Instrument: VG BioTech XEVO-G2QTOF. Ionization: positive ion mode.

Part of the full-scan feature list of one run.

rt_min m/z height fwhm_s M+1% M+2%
11.67 512.290 2.8e2 10 - -
11.67 275.123 2.4e2 4 - -
11.67 899.618 2.4e2 12 - -
11.67 234.958 2.2e2 7 - -
11.67 541.225 1.8e2 5 - -
11.67 759.391 1.6e2 6 - -
11.68 468.271 2.9e2 3 - -
11.68 233.075 2.0e2 7 - -
11.68 338.339 2.0e2 15 - -
11.68 236.959 1.5e2 8 - -
11.68 189.960 1.4e2 6 - -
11.69 809.514 3.6e2 4 - -
11.69 234.970 2.3e2 13 - -
11.69 235.134 1.6e2 8 - -
11.69 279.089 1.5e2 8 - -
11.69 459.314 1.4e2 7 - -
11.70 349.179 4.2e2 16 - -
11.70 545.387 3.9e2 2 - -
11.70 124.090 3.1e2 10 - -
11.70 607.287 2.4e2 5 - -
11.70 122.923 2.1e2 11 - -
11.70 942.623 1.8e2 6 - -
11.70 399.191 1.5e2 4 - -
11.70 152.104 1.4e2 6 - -
11.70 347.186 2.8e2 6 - -
11.70 191.961 2.1e2 8 - -
11.70 363.163 2.1e2 3 - -
11.70 458.268 1.7e2 4 - -
11.70 129.110 1.7e2 14 - -
11.70 607.297 1.6e2 11 - -
11.70 86.080 1.6e2 14 - -
11.70 767.527 1.4e2 8 - -
11.70 353.223 1.3e2 4 - -
11.70 731.131 1.3e2 4 - -
11.71 207.157 2.4e2 8 - -
11.71 722.472 1.5e2 4 - -
11.71 832.629 1.4e2 5 - -
11.72 365.170 3.6e2 5 - -
11.72 353.207 3.2e2 10 - -
11.72 242.282 2.6e2 7 - -
11.72 677.474 2.5e2 5 - -
11.72 409.162 1.9e2 6 - -
11.72 985.638 1.4e2 6 - -
11.72 507.206 1.3e2 12 - -
11.73 235.175 2.5e2 6 - -
11.73 766.538 2.3e2 3 - -
11.73 240.161 2.0e2 4 - -
11.73 527.248 1.8e2 7 - -
11.73 509.230 1.8e2 5 - -
11.73 941.586 1.8e2 4 - -
11.73 281.246 1.6e2 3 - -
11.73 336.201 1.5e2 10 - -
11.73 121.066 1.4e2 8 - -
11.73 811.556 1.3e2 4 - -
11.73 898.612 1.3e2 6 - -
11.74 419.301 3.6e2 7 - -
11.74 149.022 2.5e2 5 - -
11.74 363.152 2.4e2 7 - -
11.74 351.202 2.4e2 7 - -
11.74 231.103 1.9e2 7 - -
11.74 397.174 1.8e2 11 - -
11.74 413.298 1.7e2 11 - -
11.74 367.201 1.3e2 5 - -
11.75 589.404 3.6e2 4 - -
11.75 526.222 3.0e2 5 - -
11.75 633.427 2.7e2 5 - -
11.75 187.127 2.4e2 11 - -
11.75 369.202 1.9e2 2 - -
11.75 645.254 1.4e2 5 - -
11.76 236.141 2.8e2 9 - -
11.76 545.375 2.8e2 5 - -
11.76 170.096 2.6e2 5 - -
11.76 337.212 2.6e2 6 - -
11.76 656.523 1.5e2 5 - -
11.79 419.319 3.9e2 9 - -
11.79 637.417 3.8e2 5 - -
11.79 365.176 3.4e2 5 - -
11.79 251.184 2.3e2 6 - -
11.79 206.886 2.2e2 6 - -
11.79 142.095 2.1e2 6 - -
11.79 326.375 2.0e2 7 - -
11.79 88.112 1.4e2 8 - -
11.80 129.067 1.3e2 13 - -
11.80 379.153 1.2e2 4 - -
11.81 231.097 2.7e2 4 - -
11.81 236.966 1.7e2 5 - -
11.81 284.338 1.7e2 4 - -
11.82 171.149 4.2e2 8 - -
11.82 254.151 2.9e2 13 - -
11.82 242.286 2.7e2 6 - -
11.82 383.187 1.7e2 19 - -
11.82 112.018 1.4e2 2 - -
11.83 277.106 2.3e2 14 - -
11.83 246.115 1.8e2 4 - -
11.83 349.173 3.4e2 3 - -
11.83 182.190 3.0e2 3 - -
11.83 638.407 2.5e2 7 - -
11.83 363.156 2.0e2 3 - -
11.83 721.479 1.3e2 5 - -
11.83 837.513 1.3e2 3 - -
11.84 233.076 2.3e2 13 - -
11.84 100.073 1.8e2 3 - -
11.84 391.287 1.4e2 8 - -
11.84 369.207 1.4e2 4 - -
11.85 787.467 1.6e2 3 - -
11.85 788.453 1.5e2 3 - -
11.86 815.496 2.7e2 4 42 -
11.86 381.172 2.6e2 10 - -
11.86 792.568 2.2e2 6 - -
11.86 747.403 2.2e2 4 - -
11.86 854.563 1.3e2 7 - -
11.86 788.427 1.3e2 7 - -
11.87 613.486 2.1e2 6 - -
11.87 247.116 2.0e2 4 - -
11.88 273.108 1.4e2 6 - -
11.89 787.442 4.0e2 7 - -
11.89 607.285 1.4e2 9 - -
11.90 351.195 3.7e2 15 - -
11.90 121.063 2.3e2 10 - -
11.90 266.153 2.3e2 7 - -
11.90 136.025 1.4e2 4 - -
11.90 527.230 1.2e2 5 - -
11.93 379.152 1.4e2 6 - -
11.93 307.164 1.2e2 6 - -
11.93 413.169 1.2e2 7 - -
11.94 112.086 3.1e2 15 - -
11.94 284.331 2.0e2 9 - -
11.94 331.152 1.9e2 7 - -
11.94 103.131 1.7e2 14 - -
11.94 246.114 1.2e2 7 - -
11.95 236.963 3.3e2 16 - -
11.95 505.309 2.8e2 10 - -
11.95 381.166 2.5e2 13 - -
11.95 189.959 2.2e2 11 - -
11.95 353.211 2.1e2 8 - -
11.95 527.310 1.9e2 6 - -
11.95 242.288 1.8e2 7 - -
11.95 231.105 1.5e2 6 - -
11.96 504.815 3.2e2 4 - -
11.96 548.328 2.6e2 9 43 -
11.96 365.163 2.5e2 4 - -
11.96 349.169 2.1e2 3 - -
11.96 206.887 1.9e2 3 - -
11.96 927.613 1.7e2 3 - -
11.97 207.159 2.1e2 8 - -
11.97 505.805 1.7e2 8 - -
11.98 537.874 1.4e2 6 - -
11.98 164.934 1.2e2 3 - -
11.99 504.796 3.1e2 4 - -
11.99 837.534 1.9e2 6 - -
11.99 187.124 1.8e2 5 - -
11.99 277.102 1.4e2 8 - -
12.00 224.167 3.6e2 4 - -
12.00 728.586 3.0e2 3 48 -
12.00 526.222 2.4e2 8 - -
12.00 772.615 2.1e2 4 - -
12.00 549.344 1.6e2 4 - -
12.00 816.640 1.4e2 9 - -
12.01 617.422 2.9e2 6 - -
12.01 135.082 2.8e2 4 - -
12.01 526.818 2.8e2 11 - -
12.01 207.156 2.4e2 7 - -
12.01 235.184 1.8e2 4 - -
12.01 707.480 1.6e2 6 - -
12.01 1014.685 1.6e2 7 - -
12.01 927.643 1.3e2 3 - -
12.01 198.154 1.2e2 3 - -
12.02 706.486 3.3e2 4 - -
12.02 353.218 2.6e2 3 - -
12.02 363.160 2.2e2 6 - -
12.02 1013.652 2.2e2 6 - -
12.02 684.583 2.0e2 6 - -
12.02 883.613 1.7e2 6 - -
12.02 354.397 1.7e2 7 - -
12.02 839.588 1.3e2 7 - -
12.03 242.281 2.2e2 5 - -
12.03 493.848 2.2e2 7 - -
12.03 640.523 1.7e2 8 - -
12.03 772.590 1.6e2 3 - -
12.04 367.189 3.4e2 7 - -
12.04 617.457 2.8e2 6 - -
12.04 574.413 1.6e2 7 - -
12.04 102.074 1.5e2 2 - -
12.04 353.205 2.6e2 9 - -
12.04 816.623 2.0e2 7 - -
12.04 596.511 2.0e2 7 - -
12.04 728.568 1.7e2 4 - -
12.04 969.677 1.6e2 5 - -
12.04 337.195 1.5e2 5 - -
12.07 351.197 3.0e2 7 - -
12.07 684.554 2.5e2 6 - -
12.07 122.925 2.0e2 4 - -
12.07 284.326 1.3e2 4 - -
12.07 548.837 1.2e2 8 - -
12.08 706.499 2.9e2 2 - -
12.08 379.153 2.7e2 4 - -
12.08 231.096 2.3e2 8 - -
12.08 504.803 2.2e2 5 - -
12.08 363.150 2.1e2 4 - -
12.08 795.537 1.9e2 5 - -
